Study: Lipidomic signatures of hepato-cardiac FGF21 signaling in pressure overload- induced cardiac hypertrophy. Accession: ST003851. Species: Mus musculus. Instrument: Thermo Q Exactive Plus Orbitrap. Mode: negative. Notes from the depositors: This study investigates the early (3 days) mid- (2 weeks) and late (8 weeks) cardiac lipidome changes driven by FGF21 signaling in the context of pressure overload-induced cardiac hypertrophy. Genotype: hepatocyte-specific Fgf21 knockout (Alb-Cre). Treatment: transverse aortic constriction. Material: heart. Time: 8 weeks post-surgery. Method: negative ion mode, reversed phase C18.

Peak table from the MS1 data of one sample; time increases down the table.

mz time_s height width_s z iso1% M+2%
210.848 41 1.4e5 6 - - -
307.907 41 1.3e5 11 - - -
176.858 41 1.2e5 6 - - -
175.968 41 1.1e5 8 - - -
324.898 42 1.1e5 12 - - -
297.878 42 6.4e4 11 - - -
306.940 42 1.4e5 6 - - -
273.960 42 9.1e4 10 - - -
167.107 42 8.0e4 5 - - -
306.910 42 6.8e4 15 - - -
314.869 42 6.2e4 14 - - -
192.958 43 1.7e5 12 - - -
256.906 43 5.9e4 34 - - -
266.151 44 2.2e5 4 - - -
726.104 44 8.2e4 4 - - -
223.133 44 7.1e4 4 - - -
198.863 45 3.6e5 32 - - -
471.056 45 3.1e5 3 - - -
396.099 45 2.6e5 3 - - -
753.131 45 2.1e5 4 - - -
465.057 45 1.4e5 3 - - -
311.223 45 8.6e4 5 - - -
639.153 46 2.8e5 4 - - -
176.858 46 1.2e5 17 - - -
207.138 46 8.3e4 6 - - -
187.133 46 6.6e4 3 - - -
334.855 47 3.7e5 36 - - -
666.060 47 1.9e5 4 1 40 -
210.848 47 1.5e5 5 - - -
313.239 47 8.4e4 6 - - -
341.888 47 6.7e4 12 - - -
206.988 47 6.0e4 5 - - -
279.164 48 2.3e5 4 1 17 -
194.081 48 1.2e5 4 - - -
192.855 48 8.2e4 23 - - -
218.877 49 1.5e5 4 - - -
248.826 50 3.6e5 36 - - -
353.201 50 2.8e5 4 1 18 -
209.948 50 1.2e5 16 - - -
421.227 50 9.0e4 3 - - -
170.832 50 8.6e4 12 - - -
195.854 50 7.8e4 23 - - -
269.212 50 6.8e4 4 - - -
168.835 50 6.6e4 11 - - -
217.878 50 2.2e5 25 - - -
190.858 50 1.3e5 24 - - -
208.097 50 1.2e5 3 - - -
197.851 50 9.3e4 11 - - -
298.867 50 8.5e4 33 - - -
970.531 50 6.8e4 8 1 71 -
586.315 51 2.3e5 4 1 26 -
210.848 51 1.2e5 8 - - -
397.227 51 1.1e5 4 - - -
251.202 51 8.5e4 3 - - -
219.878 52 2.5e5 33 - - -
219.875 52 8.1e4 9 - - -
239.165 52 7.9e4 3 - - -
301.866 52 7.2e4 30 - - -
441.253 52 6.9e4 3 - - -
184.889 52 3.8e5 46 - - -
158.892 52 3.2e5 3 - - -
295.228 52 1.3e5 5 - - -
562.315 52 1.3e5 5 - - -
386.238 52 7.6e4 3 - - -
302.865 52 7.5e4 35 - - -
882.478 52 6.0e4 6 - - -
208.848 53 6.5e4 8 - - -
293.180 54 3.9e5 5 - - -
326.184 54 7.2e4 7 - - -
233.154 56 3.7e5 5 1 10 -
611.191 56 1.6e5 6 - - -
610.193 56 1.2e5 5 - - -
609.038 56 6.1e4 14 - - -
640.326 57 1.3e5 3 - - -
293.212 57 7.2e4 4 - - -
271.228 58 1.1e5 3 - - -
538.315 59 3.3e5 5 1 29 -
253.217 59 8.2e4 4 - - -
614.347 60 2.3e5 4 1 41 -
556.326 60 1.1e5 3 - - -
713.260 60 7.0e4 6 - - -
712.262 60 6.1e4 6 - - -
505.314 60 6.1e4 6 - - -
337.206 60 1.4e5 3 - - -
210.848 60 8.6e4 11 - - -
303.233 60 6.4e4 3 - - -
158.892 61 3.1e5 5 - - -
307.195 61 7.3e4 5 - - -
504.310 62 1.9e5 6 - - -
526.294 62 1.6e5 3 - - -
297.244 62 1.5e5 4 - - -
422.328 62 1.1e5 4 - - -
678.309 62 1.0e5 6 - - -
349.817 62 7.6e4 13 - - -
488.305 62 2.6e5 4 1 27 -
514.320 62 2.3e5 6 1 28 -
468.333 62 1.2e5 4 - - -
528.273 62 9.9e4 3 - - -
526.315 63 2.3e5 4 1 36 -
171.884 64 1.2e5 28 - - -
381.232 64 9.6e4 4 - - -
161.884 64 3.9e5 15 - - -
536.300 64 2.2e5 4 1 24 -
161.893 65 3.3e5 22 - - -
158.892 65 3.2e5 12 - - -
178.858 65 1.5e5 10 - - -
218.877 65 1.3e5 7 - - -
250.145 65 7.9e4 5 - - -
176.858 66 6.2e4 6 - - -
623.158 67 1.1e5 4 - - -
249.149 68 1.7e5 4 - - -
737.136 68 1.1e5 4 - - -
680.378 68 1.1e5 4 - - -
564.204 68 2.1e5 4 - - -
540.322 68 2.0e5 4 - - -
612.209 68 1.2e5 4 - - -
613.206 68 1.2e5 5 - - -
465.274 69 3.5e5 5 - - -
929.565 69 3.3e5 4 1 55 -
567.201 69 1.8e5 4 - - -
321.220 69 1.4e5 14 1 21 -
566.204 69 9.8e4 4 - - -
532.266 69 8.7e4 4 - - -
351.222 69 6.1e4 3 - - -
198.863 70 2.8e5 6 - - -
624.352 72 2.5e5 6 1 21 -
959.611 72 1.7e5 7 1 49 -
656.379 72 9.8e4 5 - - -
978.521 72 9.6e4 21 1 59 -
720.410 72 8.1e4 6 - - -
369.000 72 6.3e4 15 - - -
689.259 73 3.5e5 5 1 29 -
255.233 73 3.1e5 5 - - -
688.262 73 3.0e5 5 - - -
530.302 73 2.9e5 5 1 29 -
480.300 73 2.6e5 5 - - -
557.321 73 2.6e5 5 1 26 -
839.619 73 1.5e5 5 1 33 -
608.319 73 1.4e5 5 - - -
762.600 73 1.2e5 5 1 57 -
643.254 73 1.1e5 5 - - -
160.973 73 7.0e4 11 - - -
638.368 73 5.9e4 4 - - -
938.541 74 7.5e4 12 1 66 -
536.300 76 1.2e5 5 - - -
506.325 76 1.1e5 5 - - -
471.348 76 1.0e5 3 - - -
592.363 76 1.0e5 10 - - -
890.468 76 8.0e4 16 - - -
281.249 77 2.5e5 5 1 23 -
470.349 77 9.3e4 4 - - -
469.333 78 1.1e5 4 - - -
584.358 79 2.2e5 5 1 27 -
562.316 79 7.0e4 5 - - -
390.269 80 2.0e5 3 - - -
174.860 80 1.3e5 26 - - -
210.848 80 7.5e4 9 - - -
197.851 80 7.5e4 25 - - -
381.196 80 7.3e4 3 - - -
180.858 81 1.9e5 26 - - -
178.858 81 1.5e5 8 - - -
218.877 81 1.2e5 12 - - -
192.855 81 6.3e4 24 - - -
245.816 82 5.9e4 24 - - -
524.336 82 2.5e5 5 1 23 -
187.888 83 4.0e5 30 - - -
245.824 83 3.4e5 26 - - -
217.878 83 2.8e5 24 - - -
217.853 83 6.9e4 24 - - -
520.305 83 6.0e4 5 - - -
335.857 84 2.4e5 24 - - -
332.856 84 1.7e5 26 - - -
171.884 84 1.5e5 24 - - -
376.836 85 6.7e4 26 - - -
301.866 85 6.6e4 25 - - -
176.858 85 6.1e4 8 - - -
526.352 86 3.1e5 5 1 22 -
210.848 86 7.4e4 4 - - -
219.875 87 8.5e4 24 - - -
201.879 89 6.4e4 24 - - -
334.856 90 3.3e5 26 - - -
333.857 90 3.1e5 26 - - -
330.858 90 2.5e5 19 - - -
178.858 90 1.5e5 14 - - -
466.294 90 1.2e5 4 1 30 -
341.884 90 8.5e4 23 - - -
176.858 90 7.3e4 6 - - -
946.531 91 1.7e5 21 1 53 19
161.893 92 3.0e5 7 - - -
242.823 92 3.6e5 25 - - -
210.848 93 7.3e4 14 - - -
245.895 94 3.5e5 26 - - -
176.858 94 6.0e4 5 - - -
858.479 94 9.4e4 23 - - -
708.410 94 8.0e4 5 1 46 -
950.490 94 7.3e4 13 - - -
241.825 94 6.6e4 26 - - -
248.826 96 3.1e5 25 - - -
198.903 97 2.8e5 24 - - -
338.858 97 1.8e5 24 - - -
205.877 97 7.7e4 25 - - -
884.494 97 6.8e4 16 1 67 -
1006.552 98 7.1e4 18 1 49 -
620.357 98 1.2e5 4 - - -
274.896 99 1.1e5 26 - - -
174.955 100 1.5e5 174 - - -
938.541 100 7.6e4 11 1 59 -
377.143 100 7.3e4 4 - - -
652.384 101 1.7e5 5 1 32 -
682.340 101 3.8e5 5 1 35 -
161.893 101 3.3e5 42 - - -
716.293 101 2.7e5 6 - - -
558.333 101 1.9e5 5 1 30 32
636.350 101 1.0e5 8 1 40 -
283.264 101 9.8e4 7 - - -
820.215 101 7.1e4 5 - - -
859.588 102 4.0e5 5 1 56 25
717.291 102 2.8e5 5 1 45 17
585.352 102 2.0e5 5 - - -
508.331 102 1.8e5 5 - - -
839.619 102 1.1e5 5 1 73 -
762.601 102 1.0e5 5 - - -
342.856 103 1.1e5 11 - - -
184.889 104 3.6e5 36 - - -
594.378 106 2.8e5 6 1 36 -
564.331 106 1.8e5 6 1 34 -
520.386 106 6.7e4 3 - - -
918.500 107 1.2e5 24 1 50 -
842.483 107 7.4e4 21 1 62 -
176.858 107 6.6e4 5 - - -
327.233 108 3.0e5 4 1 31 -
427.159 108 2.7e5 4 1 19 -
443.153 108 2.0e5 4 - - -
505.113 108 1.3e5 4 - - -
503.112 108 7.9e4 3 - - -
330.857 109 2.2e5 7 - - -
502.114 109 6.4e4 4 - - -
188.887 109 3.4e5 3 - - -
210.848 110 8.0e4 5 - - -
176.858 112 7.3e4 20 - - -
178.858 114 1.3e5 7 - - -
161.888 114 7.8e4 5 - - -
198.864 115 3.2e5 15 - - -
507.150 115 2.8e5 4 1 26 50
504.151 115 2.5e5 3 - - -
150.888 115 2.2e5 4 - - -
505.149 115 2.2e5 3 - - -
501.152 115 2.0e5 3 - - -
506.151 115 1.5e5 4 - - -
445.190 115 1.4e5 3 - - -
667.533 115 1.2e5 3 - - -
429.195 115 9.7e4 4 - - -
152.885 115 8.9e4 4 - - -
503.150 115 8.7e4 4 - - -
158.889 115 8.2e4 4 - - -
473.283 115 6.5e4 5 - - -
469.030 115 6.0e4 7 - - -
886.510 116 1.8e5 6 - - -
244.904 116 8.1e4 17 - - -
403.159 118 1.2e5 3 - - -
303.233 118 6.6e4 5 - - -
419.154 118 6.6e4 3 - - -
554.383 123 6.8e4 7 1 41 -
178.858 124 1.3e5 7 - - -
210.848 124 8.7e4 21 - - -
454.114 126 1.2e5 4 - - -
457.113 126 1.1e5 4 - - -
395.153 127 2.7e5 4 - - -
451.115 127 8.7e4 3 - - -
611.071 127 7.9e4 4 - - -
245.816 127 7.6e4 61 - - -
455.112 127 7.1e4 4 - - -
319.002 127 5.9e4 25 - - -
178.858 129 1.3e5 3 - - -
494.326 129 5.9e4 4 - - -
826.489 130 2.6e5 16 1 43 -
330.858 131 2.5e5 27 - - -
218.877 131 1.2e5 28 - - -
974.562 131 1.0e5 18 - - -
975.566 134 6.4e4 18 - - -
210.848 135 7.6e4 18 - - -
852.504 137 1.7e5 17 1 44 -
161.893 138 2.7e5 5 - - -
218.877 138 1.2e5 10 - - -
887.514 139 8.9e4 22 - - -
218.877 142 1.3e5 3 - - -
176.858 144 6.8e4 7 - - -
215.009 145 2.9e5 117 - - -
810.494 146 1.7e5 19 - - -
218.877 147 1.2e5 11 - - -
330.858 149 2.7e5 18 - - -
906.552 149 1.2e5 10 - - -
176.858 149 5.9e4 3 - - -
811.497 152 8.3e4 17 - - -
176.858 153 6.9e4 6 - - -
161.893 154 3.3e5 15 - - -
210.848 154 6.1e4 5 - - -
178.858 155 1.3e5 6 - - -
176.858 158 7.0e4 7 - - -
818.499 159 8.6e4 9 1 48 -
438.134 160 6.1e4 3 - - -
374.173 161 3.0e5 4 - - -
436.132 161 1.3e5 4 - - -
359.846 161 1.1e5 5 - - -
342.856 161 1.1e5 15 - - -
376.836 161 9.2e4 85 - - -
430.134 161 7.9e4 4 - - -
433.133 161 7.6e4 4 - - -
434.131 161 6.4e4 3 - - -
369.036 161 6.1e4 14 - - -
371.154 162 3.6e5 4 1 11 -
433.113 162 1.1e5 4 - - -
431.113 162 8.9e4 3 - - -
427.115 162 8.2e4 4 - - -
430.114 162 7.4e4 4 - - -
176.858 162 6.5e4 16 - - -
882.551 163 6.1e4 9 - - -
279.172 166 6.0e4 14 - - -
200.850 167 3.6e5 14 - - -
161.912 167 2.8e5 8 - - -
218.877 167 1.3e5 12 - - -
217.853 167 1.2e5 8 - - -
161.888 167 1.1e5 6 - - -
182.918 167 1.1e5 9 - - -
158.889 167 9.7e4 8 - - -
163.888 167 6.8e4 13 - - -
723.595 168 3.9e5 5 - - -
397.169 168 3.6e5 4 - - -
202.856 168 3.5e5 7 - - -
240.911 168 3.5e5 7 - - -
161.893 168 3.4e5 20 - - -
152.885 168 2.8e5 6 - - -
184.863 168 2.7e5 6 - - -
274.896 168 2.5e5 8 - - -
183.916 168 2.5e5 127 - - -
177.907 168 2.5e5 6 - - -
265.148 168 2.5e5 8 - - -
340.204 168 2.2e5 7 - - -
259.901 168 2.1e5 7 - - -
227.907 168 2.1e5 38 - - -
312.172 168 2.1e5 101 - - -
859.588 168 1.9e5 5 1 63 -
219.875 168 1.8e5 104 - - -
197.851 168 1.8e5 9 - - -
156.980 168 1.6e5 8 - - -
197.856 168 1.6e5 9 - - -
164.888 168 1.6e5 8 - - -
311.164 168 1.6e5 9 - - -
341.885 168 1.6e5 109 - - -
190.858 168 1.6e5 15 - - -
557.152 168 1.6e5 5 - - -
195.854 168 1.4e5 11 - - -
746.615 168 1.3e5 7 - - -
226.909 168 1.3e5 10 - - -
162.887 168 1.2e5 8 - - -
170.832 168 1.2e5 7 - - -
236.841 168 1.2e5 41 - - -
243.953 168 1.1e5 6 - - -
762.601 168 1.1e5 8 - - -
451.326 168 1.1e5 6 - - -
256.906 168 1.0e5 8 - - -
151.888 168 9.5e4 5 - - -
275.896 168 9.4e4 8 - - -
341.858 168 8.7e4 8 - - -
192.855 168 8.6e4 100 - - -
214.859 168 8.6e4 7 - - -
314.866 168 7.8e4 12 - - -
160.888 168 7.7e4 6 - - -
201.849 168 7.4e4 14 - - -
166.890 168 7.3e4 7 - - -
353.201 168 6.8e4 13 - - -
168.835 168 6.3e4 9 - - -
196.878 168 6.1e4 8 - - -
230.988 168 6.1e4 9 - - -
172.829 168 6.0e4 5 - - -
209.822 168 5.9e4 34 - - -
281.005 170 6.4e4 7 - - -
228.853 170 6.3e4 81 - - -
180.858 171 2.3e5 190 - - -
858.551 173 7.3e4 12 1 56 -
178.858 175 1.3e5 13 - - -
906.552 176 1.8e5 17 1 62 -
736.520 179 6.1e4 4 1 56 -
943.576 179 2.1e5 13 - - -
818.499 180 1.9e5 13 - - -
942.572 181 3.8e5 13 - - -
492.346 181 1.9e5 5 1 29 -
178.858 181 1.3e5 3 - - -
210.848 181 9.1e4 36 - - -
944.579 181 8.5e4 13 - - -
218.877 183 1.0e5 7 - - -
366.807 183 6.3e4 88 - - -
819.502 184 9.0e4 9 - - -
855.523 185 4.0e5 9 1 28 -
839.488 186 2.0e5 4 1 58 -
836.509 186 8.4e4 18 - - -
866.557 187 7.8e4 3 - - -
171.884 188 2.8e5 109 - - -
176.858 188 6.9e4 6 - - -
224.871 188 6.8e4 72 - - -
